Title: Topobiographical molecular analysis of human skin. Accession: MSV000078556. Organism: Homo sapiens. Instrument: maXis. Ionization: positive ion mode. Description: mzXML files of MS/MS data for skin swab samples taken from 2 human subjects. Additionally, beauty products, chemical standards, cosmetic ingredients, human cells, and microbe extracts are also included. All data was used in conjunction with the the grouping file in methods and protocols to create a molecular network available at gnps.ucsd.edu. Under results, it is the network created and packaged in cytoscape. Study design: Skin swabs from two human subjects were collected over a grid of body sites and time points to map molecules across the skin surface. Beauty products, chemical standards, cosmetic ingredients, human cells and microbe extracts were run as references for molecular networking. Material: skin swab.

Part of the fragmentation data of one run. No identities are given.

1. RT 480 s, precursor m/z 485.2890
105.0328: 1, 177.0901: 2, 178.0942: 2, 179.0967: 1, 225.0751: 1, 342.2717: 1, 405.3599: 1, 465.4062: 1, 485.2866: 100

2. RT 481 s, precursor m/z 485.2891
105.0323: 1, 177.0889: 1, 178.0931: 1, 179.0945: 1, 465.4024: 1, 485.2867: 100

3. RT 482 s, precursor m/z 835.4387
177.0887: 14, 485.2856: 50, 486.2921: 15, 527.2248: 6, 578.3068: 8, 599.2813: 18, 600.2865: 12, 617.2903: 9, 618.2905: 8, 835.4359: 100

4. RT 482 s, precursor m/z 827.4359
111.0438: 5, 177.0900: 13, 365.1342: 15, 366.1379: 8, 485.2861: 100, 486.2901: 48, 487.2904: 7, 577.2982: 22, 578.3035: 6, 813.4528: 10

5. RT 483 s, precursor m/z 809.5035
178.0954: 4, 184.0733: 4, 201.1106: 4, 469.2420: 5, 509.3002: 6, 537.2916: 6, 577.3016: 7, 577.3680: 6, 684.3591: 4, 809.4996: 100

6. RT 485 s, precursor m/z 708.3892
105.0318: 22, 175.0145: 6, 177.0895: 36, 365.1333: 22, 366.1365: 8, 377.1938: 100, 378.1959: 30, 497.2628: 9, 691.3583: 27, 692.3646: 13

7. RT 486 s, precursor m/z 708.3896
105.0316: 29, 175.0132: 9, 177.0900: 29, 365.1335: 26, 366.1378: 11, 377.1943: 100, 378.1992: 22, 497.2645: 9, 691.3555: 20, 692.3702: 9

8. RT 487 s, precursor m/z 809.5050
177.0888: 2, 429.2477: 2, 469.2408: 3, 509.3080: 3, 537.3013: 2, 577.3697: 2, 684.3625: 2, 723.4236: 2, 805.5447: 2, 809.5034: 100

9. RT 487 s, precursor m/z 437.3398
121.0988: 6, 149.0981: 6, 153.0270: 6, 155.0089: 14, 185.1302: 5, 213.1242: 6, 239.1484: 6, 295.1668: 5, 399.2483: 6, 437.3351: 100

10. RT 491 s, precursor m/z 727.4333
141.1620: 19, 223.1440: 19, 363.3011: 19, 364.3005: 4, 365.1345: 100, 366.1388: 18, 367.1419: 5, 725.5878: 4

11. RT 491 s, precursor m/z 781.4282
105.0328: 11, 111.0430: 9, 175.0126: 11, 177.0909: 15, 185.1127: 9, 265.0788: 37, 378.1930: 17, 405.2371: 13, 779.4949: 10, 781.4261: 100

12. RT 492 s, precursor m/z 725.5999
141.1625: 78, 142.1677: 18, 223.1448: 52, 224.1472: 11, 227.1287: 8, 363.3013: 52, 364.3052: 13, 365.1353: 100, 366.1368: 19, 725.5931: 10

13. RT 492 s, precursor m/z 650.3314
105.0322: 9, 177.0898: 100, 178.0927: 14, 201.1116: 20, 327.2493: 8, 328.1845: 12, 377.1940: 30, 378.1970: 8, 401.2148: 10, 428.2409: 7

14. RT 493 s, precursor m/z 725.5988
105.0315: 5, 141.1626: 40, 142.1644: 5, 223.1443: 45, 363.3000: 37, 364.3026: 7, 365.1355: 100, 366.1375: 21, 377.1966: 5, 725.5946: 7

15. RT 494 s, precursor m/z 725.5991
141.1624: 27, 142.1664: 4, 223.1445: 38, 224.1497: 5, 363.3007: 35, 364.3043: 8, 365.1346: 100, 366.1360: 21, 377.1940: 4

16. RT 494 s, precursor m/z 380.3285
99.1131: 8, 105.0699: 4, 106.0696: 4, 117.0703: 5, 141.1631: 100, 142.1649: 22, 223.1443: 43, 241.1902: 4, 363.3014: 14, 364.3055: 7

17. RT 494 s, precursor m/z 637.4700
133.0850: 13, 273.1685: 6, 554.4617: 6, 559.4159: 25, 560.4169: 10, 629.4536: 9, 633.4339: 6, 634.4571: 6, 635.4166: 10, 637.4655: 100

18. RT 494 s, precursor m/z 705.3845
105.0312: 4, 163.0739: 9, 239.0858: 11, 283.1089: 5, 365.1310: 19, 377.1946: 4, 445.2689: 4, 585.4333: 24, 586.4382: 8, 705.3820: 100

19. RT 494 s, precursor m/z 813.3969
105.0329: 20, 177.0896: 21, 178.0925: 9, 298.0516: 5, 417.1852: 9, 451.3323: 4, 453.3173: 5, 455.3206: 5, 499.3006: 5, 813.3914: 100

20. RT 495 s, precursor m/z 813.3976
105.0320: 29, 123.0425: 10, 177.0888: 56, 178.0942: 11, 297.0492: 10, 377.1906: 9, 417.1812: 7, 455.3342: 6, 455.3882: 6, 813.3953: 100

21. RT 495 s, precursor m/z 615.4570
102.0649: 9, 133.0830: 19, 177.0874: 8, 177.1127: 12, 178.1125: 7, 595.3049: 6, 595.4327: 6, 606.9428: 15, 613.3455: 10, 615.4545: 100

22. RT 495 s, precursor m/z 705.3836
121.1012: 10, 163.0741: 14, 175.0195: 12, 239.0777: 9, 338.1049: 11, 365.1378: 28, 585.4335: 37, 586.4393: 10, 601.4391: 9, 705.3801: 100

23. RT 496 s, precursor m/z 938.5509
105.0321: 25, 111.0438: 21, 177.0893: 35, 199.1676: 100, 367.2059: 15, 399.2710: 27, 577.3047: 15, 577.3734: 16, 599.2834: 19, 938.5417: 82

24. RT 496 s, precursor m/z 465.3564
109.0656: 4, 171.0395: 7, 251.0364: 5, 279.0833: 4, 307.1117: 13, 311.1983: 12, 329.1041: 4, 409.2716: 4, 463.3336: 5, 465.3514: 100

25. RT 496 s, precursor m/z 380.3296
141.1627: 100, 142.1636: 8, 149.0210: 4, 150.0259: 4, 209.1199: 5, 211.0709: 5, 223.1449: 35, 224.1449: 11, 245.2333: 4, 363.2986: 16

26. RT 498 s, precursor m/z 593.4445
133.0836: 21, 177.0885: 12, 233.0847: 13, 279.0895: 14, 310.3102: 13, 577.4190: 14, 584.9227: 21, 585.9203: 16, 591.3882: 42, 593.4376: 100

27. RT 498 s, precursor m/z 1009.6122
215.1226: 4, 469.2405: 5, 669.3350: 6, 709.4189: 4, 777.4026: 4, 883.4544: 4, 884.4639: 5, 1005.6469: 4, 1006.6614: 4, 1009.6063: 100

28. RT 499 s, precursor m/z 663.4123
105.0325: 21, 123.0436: 10, 177.0900: 100, 178.0922: 18, 201.1113: 13, 341.2672: 80, 342.2676: 15, 377.1939: 50, 378.1944: 13, 541.3724: 12

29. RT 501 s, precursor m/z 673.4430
111.0418: 7, 129.0546: 5, 205.0793: 4, 273.1669: 12, 295.1535: 6, 313.1615: 15, 353.1552: 9, 393.1280: 7, 533.2870: 6, 673.4395: 100

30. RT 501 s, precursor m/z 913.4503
105.0315: 9, 177.0907: 24, 477.3165: 11, 527.2234: 7, 578.3020: 10, 579.2932: 6, 599.2777: 31, 600.2877: 10, 617.2936: 14, 913.4464: 100

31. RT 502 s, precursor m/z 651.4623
101.0587: 9, 111.0436: 12, 137.0960: 6, 273.1685: 100, 274.1713: 17, 421.2364: 6, 493.2850: 8, 633.4510: 35, 634.4527: 18, 651.4592: 10

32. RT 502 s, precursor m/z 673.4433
111.0416: 4, 121.0640: 4, 201.1128: 5, 223.0901: 5, 273.1685: 11, 295.1521: 5, 297.0921: 5, 313.1595: 20, 314.1653: 4, 673.4410: 100

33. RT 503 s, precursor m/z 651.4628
111.0423: 14, 273.1671: 100, 274.1705: 24, 353.1332: 6, 493.2898: 13, 633.4487: 36, 634.4553: 19, 648.4327: 6, 649.4207: 7, 651.4598: 14

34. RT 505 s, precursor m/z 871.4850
105.0328: 5, 177.0921: 11, 435.3602: 5, 436.3624: 5, 495.2860: 6, 545.2336: 4, 560.3879: 4, 749.4380: 6, 867.5359: 6, 871.4789: 100

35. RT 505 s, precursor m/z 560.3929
106.0634: 5, 121.0618: 6, 197.0833: 5, 236.1290: 8, 239.0912: 8, 257.0984: 12, 323.2934: 7, 369.2239: 9, 558.3717: 12, 560.3906: 100

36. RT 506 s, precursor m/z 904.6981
111.0450: 7, 276.1208: 7, 477.3203: 7, 560.3889: 29, 561.3931: 10, 563.3838: 7, 577.2999: 7, 888.6756: 16, 902.5878: 7, 904.6923: 100

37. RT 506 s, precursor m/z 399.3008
129.0491: 4, 146.0941: 4, 173.1290: 7, 189.1614: 4, 245.1280: 8, 259.1380: 16, 260.1430: 8, 396.3701: 12, 397.3629: 7, 399.2989: 100

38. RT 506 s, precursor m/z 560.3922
107.0485: 5, 111.0449: 6, 151.1108: 5, 163.1075: 5, 257.0969: 7, 324.2960: 6, 369.2253: 6, 370.2350: 4, 523.4078: 5, 560.3895: 100

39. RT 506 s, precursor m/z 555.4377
163.1076: 13, 181.1215: 12, 190.1201: 28, 199.0572: 17, 236.1273: 100, 237.1327: 18, 254.1384: 34, 255.1374: 10, 366.2613: 73, 367.2663: 15

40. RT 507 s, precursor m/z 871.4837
105.0320: 12, 177.0901: 12, 178.0899: 8, 423.2044: 7, 478.3561: 9, 495.2956: 7, 497.3654: 8, 560.3895: 10, 867.6311: 10, 871.4824: 100

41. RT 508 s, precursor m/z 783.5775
393.2964: 100, 394.2991: 24, 413.2650: 31, 414.2681: 8

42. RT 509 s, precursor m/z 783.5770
111.0428: 8, 377.3159: 12, 391.2812: 12, 393.2940: 100, 394.2991: 17, 409.2958: 10, 413.2641: 48, 414.2690: 19, 700.4199: 8, 781.4301: 9

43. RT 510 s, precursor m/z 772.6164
133.0838: 4, 337.1040: 10, 341.3419: 6, 365.1441: 4, 392.2829: 4, 399.2964: 10, 517.2750: 4, 755.5822: 11, 756.5913: 7, 772.6134: 100

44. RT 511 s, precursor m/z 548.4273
117.0932: 16, 173.1527: 21, 298.7402: 18, 327.7640: 16, 539.9106: 100, 540.4152: 45, 542.3914: 55, 542.8941: 24, 545.3886: 17, 548.4243: 100

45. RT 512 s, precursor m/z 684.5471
277.2138: 26, 295.2249: 30, 337.2686: 29, 351.2490: 34, 355.2827: 47, 369.2617: 34, 631.4903: 35, 649.4980: 23, 667.5323: 33, 684.5563: 100

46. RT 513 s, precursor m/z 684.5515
277.2133: 14, 295.2238: 20, 337.2734: 22, 351.2503: 13, 355.2815: 35, 369.2628: 20, 632.4915: 14, 667.5367: 33, 668.5314: 17, 684.5555: 100

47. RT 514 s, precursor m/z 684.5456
259.2023: 29, 277.2139: 62, 295.2249: 44, 337.2722: 45, 351.2521: 85, 355.2815: 100, 369.2605: 64, 539.3939: 39, 649.5029: 45, 684.5434: 64

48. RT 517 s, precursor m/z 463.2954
121.0991: 4, 196.9982: 5, 222.1090: 10, 309.2815: 9, 323.1366: 11, 337.1505: 15, 341.1434: 4, 421.3424: 5, 447.4106: 4, 463.2916: 100

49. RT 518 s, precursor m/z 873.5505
175.0128: 13, 201.1112: 11, 423.1965: 28, 429.3721: 12, 441.3140: 10, 495.2564: 40, 496.2571: 16, 513.2657: 33, 514.2673: 12, 873.5454: 100

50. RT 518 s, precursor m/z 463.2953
176.0187: 4, 195.1217: 7, 201.1125: 3, 323.1397: 8, 324.1428: 4, 337.1542: 6, 338.1527: 3, 447.4005: 16, 448.4060: 7, 463.2932: 100

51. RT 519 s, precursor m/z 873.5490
175.0133: 10, 423.1980: 25, 441.3106: 7, 474.2786: 5, 495.2533: 28, 496.2563: 13, 513.2648: 26, 514.2737: 6, 733.3897: 7, 873.5467: 100

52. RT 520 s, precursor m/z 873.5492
241.1019: 5, 273.1705: 5, 423.1976: 18, 495.2559: 32, 496.2614: 6, 513.2661: 23, 514.2655: 6, 593.2272: 5, 733.3904: 8, 873.5460: 100

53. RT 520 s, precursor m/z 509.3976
105.0330: 21, 131.1062: 42, 177.0887: 100, 229.0812: 26, 243.1002: 20, 369.2374: 85, 370.2395: 31, 383.2555: 31, 491.4243: 50, 509.3936: 79

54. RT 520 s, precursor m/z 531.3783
120.9679: 4, 160.9945: 3, 171.1038: 4, 493.3873: 9, 498.4258: 3, 513.4119: 3, 528.4236: 3, 529.2809: 4, 529.3631: 3, 531.3774: 100

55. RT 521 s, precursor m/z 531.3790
120.9634: 4, 171.0980: 4, 209.1152: 3, 251.0629: 6, 391.2190: 4, 493.3867: 15, 494.3915: 10, 495.3900: 4, 529.3804: 3, 531.3774: 100

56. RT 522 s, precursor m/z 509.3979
98.9824: 20, 131.1061: 37, 177.0902: 14, 239.1387: 43, 243.0959: 29, 369.2378: 47, 370.2415: 21, 379.2949: 19, 383.2541: 25, 509.3943: 100

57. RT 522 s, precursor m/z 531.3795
109.0615: 2, 120.9650: 3, 171.0989: 3, 251.0669: 2, 265.0828: 3, 391.2270: 2, 493.3862: 4, 494.3905: 4, 529.3547: 2, 531.3765: 100

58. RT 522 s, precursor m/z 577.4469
117.0911: 8, 141.1115: 10, 173.1521: 15, 231.1957: 8, 568.9315: 51, 569.4330: 29, 569.9360: 13, 571.4091: 16, 571.9058: 14, 577.4467: 100

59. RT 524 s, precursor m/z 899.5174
111.0445: 5, 175.0125: 12, 177.0892: 16, 441.3073: 10, 463.2915: 9, 599.2845: 4, 745.3415: 5, 777.4746: 4, 896.7325: 6, 899.5139: 100

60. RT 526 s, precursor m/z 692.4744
105.0320: 55, 177.0904: 100, 178.0925: 33, 211.1709: 24, 335.2905: 38, 336.2945: 21, 353.3043: 40, 377.1931: 38, 378.2015: 23, 692.4765: 51

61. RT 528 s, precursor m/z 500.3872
175.0140: 100, 176.0182: 8, 177.0866: 3, 193.0236: 4, 315.1696: 32, 316.1723: 8, 455.3244: 15, 456.3323: 6, 461.3095: 3, 463.2903: 3

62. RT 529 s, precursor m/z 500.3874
175.0147: 100, 176.0174: 12, 177.0186: 4, 177.0879: 4, 193.0249: 4, 315.1691: 33, 316.1733: 6, 455.3255: 15, 456.3320: 8, 463.2902: 3

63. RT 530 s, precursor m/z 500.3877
175.0146: 100, 176.0171: 5, 193.0250: 4, 315.1694: 33, 316.1738: 10, 455.3246: 11, 456.3360: 4

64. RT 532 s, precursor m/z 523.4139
98.9862: 6, 145.1211: 23, 243.0973: 97, 244.1017: 13, 383.2547: 100, 384.2558: 32, 479.3141: 28, 520.4021: 6, 521.2121: 32, 523.4130: 76

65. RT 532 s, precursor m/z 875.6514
175.0154: 7, 196.9939: 4, 309.2663: 3, 419.3151: 6, 420.3158: 3, 421.3274: 100, 422.3302: 26, 423.3361: 5, 477.3082: 26, 478.3144: 5

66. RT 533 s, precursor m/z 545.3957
105.0341: 3, 175.0102: 6, 185.1141: 16, 186.1250: 4, 265.0804: 11, 270.8975: 3, 405.2399: 6, 477.3043: 4, 526.4161: 4, 545.3927: 100

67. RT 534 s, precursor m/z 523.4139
98.9820: 9, 145.1200: 24, 187.0345: 5, 243.0984: 88, 244.1013: 7, 383.2547: 100, 384.2583: 24, 479.3129: 9, 521.2136: 8, 523.4111: 92

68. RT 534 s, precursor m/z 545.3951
120.9669: 2, 185.1139: 9, 186.1165: 2, 215.0932: 1, 265.0801: 10, 266.0836: 2, 405.2427: 3, 477.3019: 1, 517.4918: 1, 545.3922: 100

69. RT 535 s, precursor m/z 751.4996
105.0320: 6, 175.0133: 6, 273.1687: 5, 309.2776: 5, 311.2928: 13, 312.2951: 14, 401.2152: 5, 441.2151: 5, 730.5321: 5, 751.4930: 100

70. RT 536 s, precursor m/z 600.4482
129.0535: 24, 133.0638: 21, 151.0735: 22, 207.0620: 22, 225.0746: 100, 281.1369: 21, 299.1462: 35, 327.2500: 25, 411.2726: 82, 467.3332: 29

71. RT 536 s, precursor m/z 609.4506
115.1102: 21, 173.1517: 26, 597.9537: 27, 598.4539: 24, 598.9518: 15, 606.4680: 65, 606.9683: 64, 607.4158: 36, 607.4658: 34, 609.4458: 100

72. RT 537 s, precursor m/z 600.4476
133.0650: 22, 161.0583: 45, 179.0672: 31, 225.0745: 84, 255.1925: 27, 281.1364: 40, 299.1475: 54, 327.2516: 44, 411.2728: 100, 412.2757: 24

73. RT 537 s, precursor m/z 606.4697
115.1110: 15, 173.1521: 18, 207.0638: 19, 225.0742: 34, 433.2537: 15, 493.2772: 21, 545.3810: 34, 597.9539: 39, 598.4555: 28, 606.4661: 100

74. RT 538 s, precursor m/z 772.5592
111.0428: 18, 201.1096: 19, 273.1672: 22, 337.3087: 100, 338.3089: 28, 401.2147: 39, 473.2727: 20, 737.5181: 25, 755.5281: 27, 772.5562: 29

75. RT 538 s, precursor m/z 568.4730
98.9828: 8, 137.0937: 5, 145.1212: 14, 243.0943: 7, 293.1744: 7, 383.2534: 21, 384.2616: 5, 523.4111: 100, 524.4127: 34, 525.4184: 7

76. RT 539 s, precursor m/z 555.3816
105.0330: 18, 106.0355: 6, 177.0899: 100, 178.0938: 10

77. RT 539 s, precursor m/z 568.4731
98.9829: 9, 145.1213: 5, 243.0952: 11, 279.1886: 7, 383.2513: 14, 384.2574: 8, 523.4111: 100, 524.4135: 50, 525.4110: 10, 535.4143: 5

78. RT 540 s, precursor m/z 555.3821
105.0328: 22, 106.0351: 4, 123.0432: 5, 177.0901: 100, 178.0917: 12

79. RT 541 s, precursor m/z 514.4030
105.0331: 14, 175.0140: 100, 176.0159: 9, 177.0891: 30, 315.1686: 17, 316.1740: 9, 329.1858: 19, 377.1933: 13, 469.3431: 24, 477.3072: 29

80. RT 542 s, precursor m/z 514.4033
175.0145: 100, 177.0897: 22, 181.0493: 18, 193.0269: 9, 199.0565: 10, 255.1199: 17, 315.1698: 21, 329.1840: 15, 469.3425: 27, 477.3104: 13

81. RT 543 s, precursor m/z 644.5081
209.0813: 14, 253.0692: 43, 254.0686: 24, 255.2321: 21, 271.0790: 67, 272.0807: 14, 383.2022: 32, 495.3295: 19, 642.4684: 14, 644.5081: 100

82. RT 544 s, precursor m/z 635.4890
115.1102: 57, 117.0908: 57, 173.1503: 58, 231.1998: 32, 283.2586: 67, 626.9701: 97, 627.4725: 80, 627.9760: 66, 632.5787: 44, 633.4321: 100

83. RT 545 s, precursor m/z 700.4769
105.0336: 6, 173.0584: 7, 201.1257: 6, 229.1170: 7, 309.2774: 16, 310.2812: 9, 320.1510: 9, 417.2047: 8, 528.3314: 7, 700.4745: 100

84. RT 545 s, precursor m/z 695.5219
201.1266: 29, 228.1363: 52, 246.1465: 46, 256.1321: 58, 320.1475: 100, 321.1490: 30, 376.2085: 42, 394.2213: 75, 506.3465: 100, 507.3497: 32

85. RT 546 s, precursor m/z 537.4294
145.1211: 18, 151.0739: 9, 243.0971: 60, 244.1006: 17, 383.2527: 71, 384.2574: 8, 397.2679: 55, 398.2695: 17, 493.3383: 9, 537.4259: 100

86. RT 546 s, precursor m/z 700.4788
201.1246: 9, 228.1369: 7, 246.1463: 15, 256.1307: 14, 307.2599: 8, 309.2765: 19, 320.1495: 7, 416.2035: 7, 528.3309: 10, 700.4743: 100

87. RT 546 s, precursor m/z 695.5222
201.1281: 20, 228.1380: 33, 229.1448: 16, 246.1473: 31, 256.1331: 20, 320.1466: 72, 376.2125: 26, 394.2205: 32, 506.3441: 100, 507.3514: 18

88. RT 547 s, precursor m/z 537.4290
145.1196: 17, 146.1255: 7, 179.1086: 6, 243.0977: 63, 383.2556: 56, 397.2702: 42, 398.2722: 14, 493.3379: 10, 493.4089: 6, 537.4238: 100

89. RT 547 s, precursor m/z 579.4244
111.0408: 4, 145.0986: 5, 177.0881: 4, 185.1411: 4, 340.3246: 5, 341.3297: 4, 342.3433: 6, 537.4259: 11, 577.3611: 32, 579.4224: 100

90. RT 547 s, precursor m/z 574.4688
101.0609: 8, 201.1100: 12, 202.1135: 6, 273.1696: 12, 339.3247: 100, 340.3281: 25, 357.3327: 7, 539.4322: 13, 557.4317: 23, 558.4412: 7

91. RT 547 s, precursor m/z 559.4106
105.0294: 7, 177.0889: 7, 178.0948: 7, 185.1135: 11, 265.0797: 13, 273.1656: 9, 339.3241: 21, 340.3226: 10, 557.4166: 7, 559.4055: 100

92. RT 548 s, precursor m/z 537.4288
145.1208: 17, 177.0850: 9, 221.1497: 13, 239.1631: 12, 243.0970: 73, 383.2545: 77, 384.2570: 12, 397.2682: 55, 398.2729: 8, 537.4259: 100

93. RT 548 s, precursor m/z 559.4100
167.1057: 5, 177.0892: 9, 178.0951: 5, 185.1132: 7, 209.1172: 5, 265.0800: 9, 266.0763: 4, 541.4394: 3, 557.4108: 10, 559.4086: 100

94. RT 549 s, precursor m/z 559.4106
185.1124: 20, 209.1150: 6, 265.0798: 10, 521.4154: 3, 523.4380: 3, 524.4308: 4, 539.4224: 3, 557.3255: 4, 557.4200: 4, 559.4089: 100

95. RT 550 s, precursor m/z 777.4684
105.0327: 16, 177.0904: 29, 327.1152: 13, 377.1939: 10, 399.1766: 31, 400.1763: 10, 417.1848: 33, 497.1564: 12, 637.3099: 15, 777.4669: 100

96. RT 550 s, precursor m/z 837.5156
327.2460: 6, 337.1039: 9, 365.1346: 36, 366.1349: 33, 367.1386: 7, 834.5704: 8, 834.7103: 7, 835.4820: 8, 835.5512: 30, 837.5107: 100

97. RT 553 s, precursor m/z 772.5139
105.0322: 19, 111.0433: 9, 123.0417: 11, 177.0894: 38, 377.1955: 100, 378.1989: 28, 417.1856: 10, 755.4866: 44, 756.4900: 21, 757.4886: 8

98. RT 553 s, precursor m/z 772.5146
105.0328: 25, 111.0426: 10, 153.0291: 9, 177.0900: 65, 377.1939: 100, 378.2000: 20, 399.1763: 14, 417.1854: 24, 755.4832: 72, 756.4857: 24

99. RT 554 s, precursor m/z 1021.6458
495.2951: 7, 695.3925: 9, 749.4416: 6, 895.5015: 12, 896.5098: 8, 1017.6792: 12, 1018.6797: 5, 1018.7038: 7, 1019.7172: 5, 1021.6436: 100

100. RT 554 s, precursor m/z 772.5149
105.0324: 17, 111.0429: 9, 177.0888: 42, 377.1950: 100, 378.1974: 29, 399.1794: 6, 417.1885: 9, 615.3300: 9, 755.4843: 53, 756.4898: 27
